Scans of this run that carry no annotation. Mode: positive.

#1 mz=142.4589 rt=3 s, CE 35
Peak m/z: 113.9638,97.9689,131.9744,56.9423,118.9676,72.9374,101.0712
INTENSITY: 100.0,26.9,14.3,9.7,6.8,4.6,4.2

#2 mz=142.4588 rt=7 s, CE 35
Peak m/z: 113.9638,97.9689,131.9745,56.9423,118.9675
INTENSITY: 100.0,32.3,14.0,10.5,4.0

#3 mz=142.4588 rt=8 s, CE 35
Peak m/z: 113.9638,97.9689,131.9743,56.9423,118.9675,72.9373
INTENSITY: 100.0,26.5,15.0,9.1,6.4,4.6

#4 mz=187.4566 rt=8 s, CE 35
Peak m/z: 163.9405,114.9717,119.9754,181.9512,55.9345,91.9556,119.9507,135.9456,118.9428,153.9561
INTENSITY: 100.0,59.1,58.4,42.0,33.5,31.2,22.8,18.6,12.5,11.9

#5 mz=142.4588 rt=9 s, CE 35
Peak m/z: 113.9638,97.9689,131.9743,56.9423,114.0664,118.9677
INTENSITY: 100.0,26.1,17.0,7.4,5.1,4.2

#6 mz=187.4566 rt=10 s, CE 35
Peak m/z: 163.9406,114.9717,119.9754,181.9512,55.9345,91.9556,119.9507,135.9456,118.9426,128.9510
INTENSITY: 100.0,58.4,52.6,45.4,34.9,30.2,22.9,17.1,11.8,11.3

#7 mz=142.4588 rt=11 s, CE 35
Peak m/z: 113.9638,97.9689,131.9745,56.9423,118.9676
INTENSITY: 100.0,33.0,12.8,8.1,5.8

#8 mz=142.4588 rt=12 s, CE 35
Peak m/z: 113.9638,97.9689,131.9744,56.9422,118.9677
INTENSITY: 100.0,30.4,15.2,10.4,5.7

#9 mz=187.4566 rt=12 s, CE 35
Peak m/z: 163.9405,114.9717,119.9753,181.9512,55.9345,91.9557,119.9506,135.9456,118.9428,128.9510
INTENSITY: 100.0,50.3,46.8,43.1,29.1,27.6,26.0,16.4,12.4,12.1

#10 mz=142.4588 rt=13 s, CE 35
Peak m/z: 113.9638,97.9689,131.9744,56.9424,72.9372,118.9676
INTENSITY: 100.0,27.3,14.3,13.1,6.3,5.4

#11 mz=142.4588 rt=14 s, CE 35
Peak m/z: 113.9638,97.9689,131.9745,56.9423,118.9678,72.9373
INTENSITY: 100.0,30.4,14.8,8.9,7.2,5.1

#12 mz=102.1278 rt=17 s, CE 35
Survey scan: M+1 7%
Peak m/z: 102.1278,74.0965
INTENSITY: 100.0,2.5

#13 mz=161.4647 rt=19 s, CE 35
Peak m/z: 132.9697,116.9748,150.9803,134.9854,117.9800,73.0285,116.0708
INTENSITY: 100.0,78.8,34.7,21.2,11.2,4.9,4.6

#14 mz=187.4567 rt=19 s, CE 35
Peak m/z: 163.9405,114.9717,119.9753,181.9511,55.9345,91.9557,119.9505,135.9455,118.9428,128.9509
INTENSITY: 100.0,57.5,53.0,46.7,29.8,29.6,22.0,19.4,12.1,11.6

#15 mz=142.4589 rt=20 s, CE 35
Peak m/z: 113.9639,97.9690,131.9745,56.9424,118.9677,72.9374,70.0653
INTENSITY: 100.0,30.8,16.3,10.4,5.9,5.2,4.3

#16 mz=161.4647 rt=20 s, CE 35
Peak m/z: 132.9697,116.9749,150.9803,134.9854,117.9799,73.0286
INTENSITY: 100.0,76.3,32.0,17.2,12.5,5.0

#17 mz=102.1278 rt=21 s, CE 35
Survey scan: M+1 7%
Peak m/z: 102.1278,74.0965
INTENSITY: 100.0,2.6

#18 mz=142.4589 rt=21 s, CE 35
Peak m/z: 113.9639,97.9689,131.9745,56.9423,118.9677,72.9374
INTENSITY: 100.0,27.3,15.0,10.1,4.9,4.8

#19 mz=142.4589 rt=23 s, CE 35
Peak m/z: 113.9639,97.9689,131.9745,56.9424,118.9678,90.9479,97.0650
INTENSITY: 100.0,29.8,15.5,8.5,6.4,4.7,4.3

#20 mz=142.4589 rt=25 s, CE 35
Peak m/z: 113.9638,97.9689,131.9744,56.9424,118.9677,72.9375
INTENSITY: 100.0,27.4,14.4,8.0,5.4,5.2

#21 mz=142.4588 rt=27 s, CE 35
Peak m/z: 113.9639,97.9689,131.9745,56.9423,72.9374
INTENSITY: 100.0,28.9,12.5,8.2,5.2

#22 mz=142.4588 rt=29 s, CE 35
Peak m/z: 113.9638,97.9689,131.9745,56.9423,118.9676,125.0237
INTENSITY: 100.0,27.2,15.7,8.1,6.4,4.6

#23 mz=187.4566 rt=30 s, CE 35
Peak m/z: 163.9406,119.9754,114.9717,181.9512,91.9557,55.9345,119.9507,135.9456,118.9429,128.9510
INTENSITY: 100.0,58.1,55.6,49.2,37.0,33.6,26.1,16.7,15.2,13.0

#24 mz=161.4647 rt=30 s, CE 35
Peak m/z: 132.9697,116.9748,150.9803,134.9854,117.9799,116.0709,88.0218
INTENSITY: 100.0,72.7,34.6,20.3,11.0,4.8,4.3

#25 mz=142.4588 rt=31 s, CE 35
Peak m/z: 113.9639,97.9689,131.9744,56.9424,72.9373
INTENSITY: 100.0,22.9,17.6,8.9,6.1

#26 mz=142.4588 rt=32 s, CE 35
Peak m/z: 113.9638,97.9689,131.9744,56.9423,118.9675,72.9373
INTENSITY: 100.0,29.5,16.0,8.3,6.8,4.6

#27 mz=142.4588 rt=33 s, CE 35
Peak m/z: 113.9638,97.9689,131.9744,56.9423,118.9675,72.9373,97.1013
INTENSITY: 100.0,30.0,18.5,8.5,6.5,4.7,4.6

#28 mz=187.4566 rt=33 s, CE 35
Peak m/z: 163.9405,119.9753,114.9717,181.9512,91.9557,55.9345,119.9506,135.9456,118.9428,141.9587
INTENSITY: 100.0,62.0,59.5,48.1,34.1,31.7,24.6,17.6,17.0,10.8

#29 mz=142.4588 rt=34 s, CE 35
Peak m/z: 113.9639,97.9689,131.9744,56.9424,72.9374,118.9676
INTENSITY: 100.0,24.8,17.0,9.2,4.6,4.4

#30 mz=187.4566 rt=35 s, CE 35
Peak m/z: 163.9406,119.9754,114.9717,181.9513,55.9345,91.9557,119.9507,135.9455,118.9427,136.9536
INTENSITY: 100.0,52.7,50.1,44.3,34.2,32.9,28.8,16.2,11.1,11.0

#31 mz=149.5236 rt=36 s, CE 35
Peak m/z: 128.0194,110.0088,100.0245,121.0280,131.0857,146.0300,131.0123,82.0139,86.9928,105.0034
INTENSITY: 100.0,28.7,24.6,19.8,13.6,10.4,10.0,9.4,8.6,8.5

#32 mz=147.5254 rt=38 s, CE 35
Peak m/z: 129.0147,101.0198,119.0303,130.0160,102.0206,88.9526,83.0093,112.0063
INTENSITY: 100.0,60.5,36.5,11.6,6.9,5.9,4.6,4.0

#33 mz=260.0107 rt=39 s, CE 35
Peak m/z: 218.9840,200.9734,233.0109,219.9851,215.0003,201.9744,234.0120,182.9628,216.0013,242.9955
INTENSITY: 100.0,68.2,59.2,30.3,20.2,19.8,18.4,13.3,7.3,7.0

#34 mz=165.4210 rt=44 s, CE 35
Peak m/z: 62.9818,132.0600,80.0090
INTENSITY: 100.0,16.2,16.1

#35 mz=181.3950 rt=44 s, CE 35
Peak m/z: 159.1227,177.8688,119.8440,123.8747
INTENSITY: 100.0,99.7,93.1,87.9

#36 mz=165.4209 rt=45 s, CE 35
Peak m/z: 62.9818,64.9570,154.0504,131.1385
INTENSITY: 100.0,10.2,10.2,9.0

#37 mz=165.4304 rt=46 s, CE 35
Peak m/z: 62.9818,80.9480
INTENSITY: 100.0,11.0

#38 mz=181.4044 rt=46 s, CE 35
Peak m/z: 104.9924,162.9982,120.9874,161.0522,62.9817,143.0414,138.9937,163.0497,96.9218,118.9717
INTENSITY: 100.0,97.6,45.9,39.9,25.4,23.3,19.2,16.7,16.6,14.1

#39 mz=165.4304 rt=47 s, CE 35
Peak m/z: 62.9818,80.9479,96.9221,96.0020
INTENSITY: 100.0,47.7,9.2,6.1

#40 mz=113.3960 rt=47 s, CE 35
Peak m/z: 86.0714
INTENSITY: 100.0

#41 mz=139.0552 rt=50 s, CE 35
Peak m/z: 139.0585,94.0652,92.0497
INTENSITY: 100.0,11.6,5.6

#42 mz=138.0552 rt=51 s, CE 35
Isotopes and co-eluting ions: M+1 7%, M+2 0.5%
Peak m/z: 138.0551,94.0652
INTENSITY: 100.0,1.2

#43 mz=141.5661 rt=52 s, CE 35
Peak m/z: 95.0605,96.0639
INTENSITY: 100.0,4.8

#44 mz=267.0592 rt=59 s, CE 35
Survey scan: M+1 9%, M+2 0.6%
Peak m/z: 267.0592,156.0768,110.0714,69.0053,138.8952
INTENSITY: 100.0,12.3,9.8,2.4,2.3

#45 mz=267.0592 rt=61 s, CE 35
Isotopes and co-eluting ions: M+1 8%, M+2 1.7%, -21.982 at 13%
Peak m/z: 267.0592,156.0768,110.0715,158.9413,253.2334,112.1500,114.0662
INTENSITY: 100.0,11.3,9.3,5.7,4.8,4.5,4.5

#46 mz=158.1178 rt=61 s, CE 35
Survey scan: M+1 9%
Peak m/z: 158.1177
INTENSITY: 100.0

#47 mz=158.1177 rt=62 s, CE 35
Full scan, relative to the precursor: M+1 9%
Peak m/z: 158.1177
INTENSITY: 100.0

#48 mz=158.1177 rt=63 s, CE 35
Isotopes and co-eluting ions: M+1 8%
Peak m/z: 158.1177
INTENSITY: 100.0

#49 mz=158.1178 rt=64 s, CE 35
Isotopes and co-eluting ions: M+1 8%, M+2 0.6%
Peak m/z: 158.1177,158.0936
INTENSITY: 100.0,0.6

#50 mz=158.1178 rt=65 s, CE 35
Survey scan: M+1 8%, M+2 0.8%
Peak m/z: 158.1177,98.0711
INTENSITY: 100.0,0.8

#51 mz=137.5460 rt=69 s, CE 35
Peak m/z: 91.0542,119.0493,94.0400,55.0179,119.0354,73.0285,96.0445
INTENSITY: 100.0,64.8,36.9,32.3,30.7,27.2,27.1

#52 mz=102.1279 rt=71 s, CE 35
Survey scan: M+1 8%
Peak m/z: 102.1278,74.0965
INTENSITY: 100.0,2.4

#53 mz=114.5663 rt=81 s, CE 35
Peak m/z: 44.0495,86.0714
INTENSITY: 100.0,47.6

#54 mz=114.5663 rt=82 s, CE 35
Peak m/z: 44.0496,86.0714
INTENSITY: 100.0,53.7

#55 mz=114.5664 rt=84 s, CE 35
Peak m/z: 44.0495,86.0714
INTENSITY: 100.0,51.0

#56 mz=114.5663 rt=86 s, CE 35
Peak m/z: 44.0495,86.0714
INTENSITY: 100.0,49.3

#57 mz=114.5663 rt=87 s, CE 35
Peak m/z: 44.0495,86.0714
INTENSITY: 100.0,52.5

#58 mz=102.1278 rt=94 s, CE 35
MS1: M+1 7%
Peak m/z: 102.1278,74.0965
INTENSITY: 100.0,2.2

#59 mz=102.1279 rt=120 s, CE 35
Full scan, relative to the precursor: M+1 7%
Peak m/z: 102.1278,74.0965
INTENSITY: 100.0,2.2

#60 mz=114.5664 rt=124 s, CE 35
Peak m/z: 44.0495,86.0714,70.0652
INTENSITY: 100.0,47.5,5.2

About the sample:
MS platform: Thermo Orbitrap Exploris 480
Preparation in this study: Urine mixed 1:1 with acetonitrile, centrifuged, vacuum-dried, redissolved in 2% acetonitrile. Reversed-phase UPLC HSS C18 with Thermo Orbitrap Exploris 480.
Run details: run type: pooled QC; material: Urine; sample source: Solvent Mixture; chromatography: Reversed phase; ACQUITY UPLC HSS C18 (100 x 2.1mm,1.8um)
Project: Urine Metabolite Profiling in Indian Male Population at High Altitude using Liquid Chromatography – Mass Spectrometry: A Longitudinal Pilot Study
